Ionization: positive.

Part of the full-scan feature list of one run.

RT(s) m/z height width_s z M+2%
536 449.268 4.1e0 5 - -
536 143.967 2.2e1 4 - -
537 112.519 9.1e0 4 - -
537 142.972 9.1e0 8 - -
537 143.006 5.1e0 4 - -
538 182.993 3.2e1 3 - -
538 100.015 7.9e0 8 - -
539 100.513 2.5e1 25 - -
539 106.075 9.1e0 5 - -
539 321.050 1.0e1 3 - -
540 121.069 4.1e1 9 - -
540 263.097 8.1e0 7 - -
540 241.896 1.1e1 3 - -
540 139.026 4.1e0 8 - -
541 267.131 3.4e1 15 - -
541 111.524 1.5e1 8 - -
541 111.983 1.3e1 5 - -
541 122.078 6.1e0 5 - -
541 129.059 5.1e0 6 - -
541 366.032 4.1e0 5 - -
542 139.994 2.1e1 4 - -
543 433.258 3.3e1 5 - -
543 425.146 2.1e1 4 - -
543 147.074 7.1e0 5 - -
543 101.511 6.1e0 2 - -
543 410.175 2.4e1 6 - -
543 369.173 1.9e1 5 - -
543 281.103 1.0e1 5 - -
544 155.005 3.0e1 7 - -
544 102.037 5.1e0 5 - -
544 321.044 6.1e0 6 - -
544 140.966 4.1e0 4 - -
545 288.304 9.1e0 3 - -
545 242.889 5.1e0 4 - -
545 417.254 8.1e0 4 - -
545 110.524 5.9e0 3 - -
545 100.014 5.1e0 5 - -
545 440.095 4.1e0 4 - -
546 201.013 2.9e1 11 - -
546 149.028 6.6e0 4 - -
546 389.190 2.5e1 4 - -
547 475.254 1.1e1 4 - -
547 171.995 6.1e0 7 - -
548 142.968 1.5e1 5 - -
548 159.972 1.3e1 7 - -
548 337.270 8.1e0 8 - -
548 109.027 5.1e0 5 - -
548 100.511 1.7e1 6 - -
549 115.971 2.1e1 12 - -
549 281.111 1.5e1 9 - -
549 241.897 1.5e1 4 - -
550 466.237 2.9e1 3 - -
550 139.021 5.1e0 3 - -
550 126.955 4.1e0 4 - -
550 433.250 3.4e1 12 - -
550 184.987 1.6e1 3 - -
551 139.996 2.3e1 5 - -
551 488.275 9.1e0 3 - -
551 149.953 7.7e0 4 - -
551 405.220 6.1e0 3 - -
551 155.004 2.9e1 8 - -
552 186.967 2.7e1 3 - -
552 139.992 2.2e1 7 - -
553 182.986 2.6e1 7 - -
553 390.175 5.1e0 6 - -
553 254.927 4.1e0 3 - -
553 409.170 4.3e1 6 - -
553 201.017 2.7e1 8 - -
553 389.195 1.7e1 4 - -
554 112.523 9.7e0 13 - -
554 417.241 9.1e0 5 - -
554 149.962 8.1e0 4 - -
554 114.973 7.1e0 5 - -
554 404.219 2.3e1 3 - -
554 102.011 5.1e0 3 - -
556 127.976 5.1e0 8 - -
557 111.985 1.6e1 9 - -
557 137.989 1.2e1 5 - -
557 138.982 6.1e0 4 - -
559 182.988 2.8e1 4 - -
559 142.967 9.1e0 5 - -
560 111.524 1.6e1 9 - -
560 143.961 1.7e1 8 - -
560 115.966 1.2e1 3 - -
560 185.986 1.2e1 5 - -
560 102.514 4.1e0 4 - -
561 159.970 1.1e1 4 - -
562 102.095 2.1e1 22 - -
562 417.248 8.1e0 6 - -
562 145.958 1.0e1 5 - -
563 184.990 1.2e1 4 - -
563 158.016 1.1e1 4 - -
563 147.982 7.1e0 2 - -
563 163.991 5.1e0 4 - -
564 117.934 5.1e0 6 - -
564 201.017 2.7e1 5 - -
564 101.014 5.1e0 5 - -
565 112.521 1.1e1 8 - -
565 117.961 7.1e0 3 - -
566 112.525 1.0e1 5 - -
566 201.013 2.9e1 10 - -
566 387.194 1.0e1 6 - -
567 155.004 2.8e1 5 - -
567 139.994 2.1e1 9 - -
567 102.017 6.1e0 3 - -
568 159.969 9.1e0 5 - -
568 100.512 2.3e1 18 - -
568 337.281 7.1e0 5 - -
568 242.904 7.1e0 3 - -
569 114.973 8.1e0 10 - -
569 138.978 7.1e0 6 - -
570 110.022 3.3e1 55 - -
570 113.020 1.4e1 17 - -
570 101.074 6.1e0 2 - -
571 169.986 1.6e1 8 - -
572 165.989 6.1e0 4 - -
572 102.015 6.1e0 3 - -
573 143.965 1.5e1 12 - -
574 186.968 3.6e1 9 - -
574 182.984 2.6e1 5 - -
574 147.970 5.1e0 4 - -
575 100.017 7.1e0 4 - -
575 130.019 7.1e0 6 - -
575 102.035 6.4e0 5 - -
576 241.893 1.9e1 4 - -
576 112.523 1.1e1 3 - -
577 130.972 3.6e1 45 - -
577 155.004 2.8e1 5 - -
578 182.195 5.1e0 4 - -
578 337.275 6.2e0 10 - -
579 128.957 3.6e1 49 - -
579 223.998 5.9e0 8 - -
579 110.520 6.1e0 4 - -
580 156.983 6.1e0 4 - -
581 114.978 1.0e1 10 - -
582 241.895 1.7e1 5 - -
582 112.519 1.2e1 4 - -
582 202.023 6.1e0 7 - -
582 130.005 4.1e0 4 - -
583 102.096 1.9e1 4 - -
584 184.984 1.4e1 5 - -
584 138.987 5.1e0 4 - -
584 140.999 1.3e1 6 - -
584 149.953 6.1e0 7 - -
585 154.997 2.9e1 2 - -
585 142.969 1.0e1 7 - -
585 112.522 8.1e0 9 - -
585 101.077 5.1e0 4 - -
585 125.969 4.1e0 6 - -
587 111.986 2.1e1 5 - -
587 243.905 1.1e1 3 - -
587 100.014 6.1e0 7 - -
589 139.991 2.8e1 5 - -
589 158.002 8.1e0 5 - -
589 101.073 6.1e0 7 - -
590 187.964 5.1e0 2 - -
591 183.087 1.4e1 12 - -
591 101.508 6.1e0 7 - -
591 111.982 1.5e1 6 - -
592 130.971 2.9e1 9 - -
592 236.952 6.1e0 5 - -
592 114.963 5.1e0 5 - -
592 111.524 1.9e1 26 - -
592 112.519 1.0e1 14 - -
592 339.299 7.1e0 5 - -
592 117.972 4.1e0 6 - -
593 100.017 7.1e0 8 - -
593 172.004 5.1e0 5 - -
594 182.986 3.4e1 9 - -
594 201.016 2.3e1 17 - -
594 141.002 1.2e1 6 - -
594 143.958 9.7e0 3 - -
594 153.995 7.1e0 4 - -
594 112.965 6.1e0 4 - -
595 102.034 7.1e0 4 - -
595 144.992 6.1e0 4 - -
595 158.005 1.3e1 9 - -
596 145.957 9.1e0 6 - -
596 415.221 1.4e1 8 - -
597 110.019 3.1e1 6 - -
597 223.994 8.3e0 4 - -
597 165.996 7.1e0 5 - -
598 107.080 8.1e0 3 - -
598 155.002 3.0e1 9 - -
598 144.977 5.1e0 4 - -
599 243.891 9.8e0 9 - -
599 112.972 7.8e0 4 - -
600 169.974 1.1e1 3 - -
600 153.014 6.1e0 3 - -
600 130.008 7.1e0 3 - -
600 102.018 5.1e0 6 - -
601 115.970 1.9e1 10 - -
601 101.075 1.1e1 8 - -
601 110.520 4.9e0 3 - -
601 110.984 4.4e0 3 - -
602 102.136 5.1e0 5 - -
603 112.968 1.1e1 5 - -
603 186.962 2.8e1 14 - -
603 158.006 1.0e1 3 - -
603 142.975 8.1e0 4 - -
603 446.269 6.2e0 4 - -
603 111.121 6.1e0 7 - -
604 201.017 2.2e1 4 - -
604 111.522 2.1e1 13 - -
604 100.016 7.1e0 6 - -
604 184.992 1.9e1 8 - -
604 125.967 5.1e0 5 - -
605 142.962 9.2e0 4 - -
605 140.962 6.1e0 5 - -
605 109.029 4.1e0 4 - -
606 182.987 2.8e1 11 - -
606 159.975 1.3e1 6 - -
606 201.012 2.3e1 9 - -
607 141.001 1.4e1 4 - -
607 101.015 6.1e0 7 - -
607 117.962 8.0e0 8 - -
607 114.971 5.1e0 5 - -
607 135.113 5.1e0 5 - -
608 346.300 1.8e1 3 - -
608 100.013 9.1e0 4 - -
608 284.916 5.1e0 4 - -
609 335.258 1.4e1 3 - -
609 241.895 1.3e1 4 - -
609 125.988 4.1e0 4 - -
609 368.149 1.4e1 3 - -
609 732.312 6.1e0 5 - -
609 406.174 5.1e0 5 - -
609 140.967 4.6e0 4 - -
610 367.159 2.1e1 5 - -
610 497.314 2.3e1 5 - -
610 699.375 2.2e1 9 - -
610 184.996 2.1e1 3 - -
610 102.135 5.1e0 8 - -
611 102.037 7.1e0 5 - -
611 130.972 3.2e1 21 - -
611 100.512 2.9e1 18 - -
611 182.994 2.5e1 6 - -
611 261.227 1.6e1 7 - -
612 659.367 2.6e1 4 - -
612 184.993 2.1e1 9 - -
612 366.155 1.7e1 5 - -
612 156.997 1.1e1 6 - -
612 156.006 5.5e0 3 - -
613 730.292 3.3e1 8 - -
613 115.972 2.0e1 5 - -
613 241.890 1.4e1 5 - -
614 498.311 1.1e1 4 - -
614 158.012 1.0e1 6 - -
614 185.992 1.0e1 5 - -
615 114.022 4.1e0 5 - -
616 140.996 1.2e1 5 - -
616 461.287 6.1e0 4 - -
616 111.984 1.9e1 3 - -
616 102.130 6.1e0 4 - -
617 186.972 2.9e1 4 - -
617 354.279 1.4e1 3 - -
617 147.976 7.6e0 5 - -
618 111.523 2.1e1 4 - -
618 476.289 4.4e1 8 - -
618 336.277 4.1e0 6 - -
619 143.969 1.7e1 5 - -
619 335.267 1.5e1 5 - -
619 101.511 6.1e0 6 - -
619 121.124 5.0e0 5 - -
620 520.283 3.7e1 3 - -
620 100.016 8.0e0 6 - -
620 155.984 5.1e0 3 - -
620 201.010 2.3e1 4 - -
621 155.001 3.5e1 4 - -
622 171.154 6.1e0 3 - -
622 128.956 3.4e1 17 - -
622 142.965 1.0e1 3 - -
622 114.977 8.1e0 8 - -
623 113.020 1.2e1 10 - -
623 102.096 1.7e1 7 - -
623 171.991 6.1e0 3 - -
623 101.016 5.1e0 6 - -
624 107.079 5.1e0 5 - -
624 571.247 7.1e0 5 - -
625 139.996 2.4e1 7 - -
625 159.970 8.1e0 7 - -
625 107.075 6.1e0 4 - -
626 201.015 1.7e1 3 - -
626 101.076 9.1e0 6 - -
626 366.649 5.1e0 3 - -
626 354.285 3.5e1 11 - -
626 595.306 7.1e0 3 - -
626 286.636 5.1e0 4 - -
627 139.990 2.7e1 8 - -
627 700.376 2.0e1 3 - -
627 145.960 1.3e1 6 - -
627 367.154 2.6e1 9 - -
627 130.974 2.1e1 7 - -
627 415.230 4.1e0 5 - -
627 114.022 4.1e0 3 - -
628 201.010 2.1e1 6 - -
628 111.982 1.1e1 5 - -
628 100.016 9.1e0 5 - -
628 516.330 6.0e0 6 - -
629 731.320 2.7e1 4 - -
629 115.969 2.0e1 13 - -
629 705.324 9.1e0 6 - -
629 172.004 6.3e0 6 - -
629 110.524 5.7e0 5 - -
629 114.973 5.1e0 4 - -
629 139.018 4.1e0 3 - -
629 498.309 1.0e1 4 - -
630 335.266 4.3e1 5 - -
630 111.521 2.1e1 7 - -
630 695.400 2.0e1 3 - -
630 182.987 3.1e1 11 - -
630 366.154 1.0e1 5 - -
631 117.967 1.2e1 5 - -
631 130.969 2.2e1 6 - -
631 184.991 2.1e1 7 - -
631 366.377 7.0e0 3 - -
631 125.971 5.1e0 3 - -
632 695.420 1.6e1 8 - -
632 571.265 8.1e0 9 - -
632 100.512 3.0e1 33 - -
633 139.998 2.4e1 4 - -
633 493.292 6.1e0 4 - -
633 112.522 1.4e1 5 - -
634 700.376 1.5e1 5 - -
634 100.012 7.1e0 5 - -
634 130.021 5.1e0 6 - -
635 186.966 3.5e1 7 - -
635 241.885 1.4e1 3 - -
635 126.969 5.1e0 6 - -
635 109.024 4.1e0 4 - -
635 261.223 1.2e1 5 - -
635 149.026 6.1e0 3 - -
636 201.017 1.9e1 4 - -
636 117.953 4.1e0 4 - -
636 515.319 5.6e0 4 - -
637 101.072 1.3e1 12 - -
637 113.024 9.1e0 7 - -
637 159.971 6.5e0 3 - -
637 101.512 5.1e0 2 - -
637 157.002 5.1e0 8 - -
637 102.100 1.4e1 7 - -
638 520.277 3.4e1 5 - -
638 143.966 2.0e1 9 - -
638 111.989 9.2e0 3 - -
638 158.007 9.1e0 4 - -
639 155.007 2.2e1 4 - -
639 241.895 1.5e1 3 - -
639 102.515 4.1e0 3 - -
639 492.289 1.8e1 3 - -
639 617.245 6.1e0 4 - -
640 128.956 2.9e1 6 - -
640 366.384 6.1e0 3 - -
641 184.991 2.0e1 5 - -
642 100.015 8.1e0 7 - -
642 110.521 6.1e0 3 - -
642 115.964 1.4e1 4 - -
642 492.275 1.1e1 4 - -
642 159.969 1.1e1 2 - -
642 102.038 7.1e0 5 - -
642 125.970 6.8e0 4 - -
642 336.272 6.1e0 4 - -
643 112.523 1.3e1 11 - -
643 112.519 1.7e1 6 - -
643 477.296 1.4e1 5 - -
644 145.937 9.1e0 4 - -
644 172.002 5.1e0 5 - -
645 694.416 2.8e1 6 - -
645 699.368 2.4e1 8 - -
645 130.011 5.1e0 6 - -
646 158.006 1.1e1 5 - -
646 115.970 1.7e1 5 - -
646 185.996 1.2e1 3 - -
646 515.358 8.1e0 6 - -
647 112.962 8.1e0 4 - -
647 577.287 1.7e1 6 - -
647 169.990 8.1e0 5 - -
648 117.960 1.0e1 4 - -
648 100.513 2.7e1 15 - -
648 112.985 6.4e0 3 - -
649 130.972 2.2e1 4 - -
649 137.985 4.8e0 4 - -
650 111.524 1.9e1 7 - -
650 102.095 1.5e1 17 - -
651 143.967 2.6e1 4 - -
652 241.890 1.4e1 4 - -
654 117.968 9.1e0 4 - -
655 139.993 3.2e1 12 - -
657 505.263 3.4e1 5 - -
657 107.086 4.1e0 5 - -
657 241.895 1.7e1 7 - -
657 164.000 6.1e0 3 - -
657 144.983 6.1e0 3 - -
658 112.520 1.8e1 9 - -
658 145.956 1.5e1 3 - -
658 520.284 1.0e1 5 - -
658 138.988 7.1e0 5 - -
658 182.989 2.7e1 9 - -
659 128.957 2.3e1 6 - -
659 140.964 1.0e1 4 - -
659 494.332 1.0e1 5 - -
